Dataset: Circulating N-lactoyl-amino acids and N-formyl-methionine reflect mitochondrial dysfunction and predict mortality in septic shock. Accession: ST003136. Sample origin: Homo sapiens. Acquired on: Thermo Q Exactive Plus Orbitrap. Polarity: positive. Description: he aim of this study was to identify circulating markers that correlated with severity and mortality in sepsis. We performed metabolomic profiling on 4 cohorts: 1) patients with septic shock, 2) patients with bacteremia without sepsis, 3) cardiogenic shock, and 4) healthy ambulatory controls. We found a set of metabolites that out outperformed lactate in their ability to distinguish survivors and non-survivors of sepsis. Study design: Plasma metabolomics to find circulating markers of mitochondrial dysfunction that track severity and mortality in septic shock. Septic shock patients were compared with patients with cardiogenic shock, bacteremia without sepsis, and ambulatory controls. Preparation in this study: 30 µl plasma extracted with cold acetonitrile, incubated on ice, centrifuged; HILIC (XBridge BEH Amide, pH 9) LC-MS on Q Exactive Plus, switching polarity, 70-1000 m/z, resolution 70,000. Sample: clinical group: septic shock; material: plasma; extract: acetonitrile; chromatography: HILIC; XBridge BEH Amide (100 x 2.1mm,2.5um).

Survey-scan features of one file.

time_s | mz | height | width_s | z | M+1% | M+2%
833 | 274.932 | 9.3e4 | 76 | - | - | -
833 | 131.118 | 7.9e4 | 174 | - | - | -
833 | 108.044 | 6.7e4 | 165 | - | - | -
833 | 106.068 | 5.2e4 | 129 | - | - | -
834 | 214.090 | 2.5e5 | 109 | - | - | -
834 | 254.975 | 2.3e5 | 78 | - | - | -
834 | 173.985 | 7.8e4 | 45 | - | - | -
834 | 210.988 | 5.5e4 | 72 | - | - | -
835 | 208.991 | 7.6e5 | 75 | - | - | -
835 | 84.044 | 5.0e5 | 160 | - | - | -
835 | 104.071 | 2.7e5 | 413 | - | - | -
835 | 155.974 | 2.5e5 | 45 | - | - | -
835 | 90.091 | 1.3e5 | 414 | - | - | -
835 | 136.076 | 8.4e4 | 177 | - | - | -
835 | 224.965 | 8.0e4 | 66 | - | - | -
835 | 209.990 | 6.9e4 | 74 | - | - | -
835 | 290.906 | 6.8e4 | 75 | - | - | -
835 | 197.001 | 6.4e4 | 45 | - | - | -
835 | 113.060 | 4.5e4 | 105 | - | - | -
836 | 161.024 | 1.9e5 | 66 | - | - | -
836 | 168.998 | 6.0e4 | 59 | - | - | -
839 | 263.056 | 1.1e5 | 146 | - | - | -
844 | 501.198 | 4.7e4 | 111 | - | - | -
846 | 88.058 | 1.9e5 | 120 | - | - | -
847 | 239.001 | 8.8e5 | 86 | - | - | -
847 | 317.172 | 6.6e4 | 9 | - | - | -
848 | 313.983 | 1.4e5 | 28 | 1 | 21 | 10
848 | 295.190 | 1.2e5 | 7 | - | - | -
848 | 430.161 | 9.5e4 | 165 | - | - | -
848 | 122.060 | 8.4e4 | 125 | - | - | -
848 | 174.972 | 6.6e4 | 71 | - | - | -
848 | 240.998 | 5.7e4 | 78 | - | - | -
848 | 250.988 | 5.5e4 | 14 | - | - | -
850 | 231.066 | 2.2e5 | 58 | 1 | 7 | -
850 | 318.939 | 1.8e5 | 26 | 1 | 17 | 10
850 | 189.058 | 1.5e5 | 58 | - | - | -
850 | 191.073 | 1.5e5 | 55 | 1 | 9 | -
850 | 165.021 | 8.8e4 | 53 | - | - | -
850 | 199.009 | 8.2e4 | 71 | - | - | -
850 | 240.000 | 7.4e4 | 87 | - | - | -
850 | 259.061 | 7.3e4 | 47 | - | - | -
850 | 167.037 | 5.9e4 | 43 | - | - | -
850 | 382.200 | 5.9e4 | 84 | - | - | -
850 | 317.942 | 5.0e4 | 26 | - | - | -
850 | 409.200 | 4.8e4 | 13 | - | - | -
850 | 346.131 | 4.4e4 | 30 | - | - | -
851 | 194.118 | 3.3e5 | 13 | 1 | 10 | -
851 | 229.050 | 3.0e5 | 47 | 1 | 8 | -
851 | 114.066 | 1.5e5 | 90 | - | - | -
851 | 172.097 | 6.9e4 | 81 | - | - | -
851 | 152.071 | 5.7e4 | 378 | - | - | -
851 | 263.038 | 5.6e4 | 96 | - | - | -
851 | 654.228 | 4.9e4 | 5 | - | - | -
851 | 127.075 | 4.7e4 | 74 | - | - | -
851 | 334.137 | 4.7e4 | 75 | - | - | -
852 | 134.118 | 1.0e5 | 25 | - | - | -
852 | 288.004 | 4.5e4 | 39 | - | - | -
854 | 299.258 | 5.9e4 | 7 | - | - | -
855 | 172.133 | 1.1e5 | 11 | - | - | -
855 | 217.107 | 9.1e4 | 20 | - | - | -
855 | 185.081 | 5.8e4 | 17 | - | - | -
855 | 241.070 | 5.1e4 | 13 | - | - | -
855 | 108.056 | 5.1e4 | 26 | - | - | -
855 | 186.149 | 4.5e4 | 11 | - | - | -
856 | 137.071 | 2.0e5 | 14 | 1 | 7 | -
856 | 122.071 | 1.6e5 | 14 | - | - | -
856 | 339.264 | 1.5e5 | 8 | 1 | 20 | -
856 | 109.101 | 5.9e4 | 22 | - | - | -
856 | 149.082 | 5.2e4 | 18 | - | - | -
856 | 95.086 | 5.0e4 | 134 | - | - | -
856 | 220.133 | 5.0e4 | 8 | - | - | -
856 | 135.067 | 4.9e4 | 18 | - | - | -
858 | 120.056 | 1.9e5 | 17 | 1 | 9 | -
858 | 316.188 | 1.2e5 | 8 | - | - | -
858 | 329.005 | 1.1e5 | 9 | - | - | -
858 | 327.008 | 1.0e5 | 9 | - | - | -
858 | 200.165 | 7.3e4 | 8 | - | - | -
859 | 228.196 | 2.1e5 | 8 | 1 | 14 | -
859 | 136.062 | 9.1e4 | 520 | - | - | -
859 | 214.180 | 7.5e4 | 8 | - | - | -
859 | 143.118 | 6.6e4 | 13 | - | - | -
859 | 399.251 | 6.1e4 | 7 | - | - | -
859 | 173.082 | 5.1e4 | 13 | - | - | -
859 | 294.206 | 4.8e4 | 8 | - | - | -
859 | 158.154 | 4.5e4 | 14 | - | - | -
860 | 118.086 | 8.4e5 | 7 | - | - | -
860 | 149.023 | 4.2e5 | 12 | 1 | 8 | -
860 | 279.159 | 1.6e5 | 9 | 1 | 17 | -
860 | 415.211 | 1.2e5 | 9 | 1 | 24 | -
860 | 134.071 | 1.1e5 | 17 | - | - | -
860 | 288.253 | 8.2e4 | 10 | - | - | -
860 | 174.078 | 7.2e4 | 13 | - | - | -
860 | 432.238 | 6.8e4 | 9 | 1 | 29 | -
860 | 258.243 | 5.7e4 | 9 | - | - | -
861 | 91.054 | 1.7e5 | 17 | - | - | -
861 | 205.086 | 1.2e5 | 10 | - | - | -
861 | 262.238 | 9.2e4 | 9 | - | - | -
863 | 290.269 | 6.4e5 | 9 | 1 | 18 | -
863 | 313.143 | 3.8e5 | 13 | 1 | 21 | -
863 | 188.176 | 1.1e5 | 47 | - | - | -
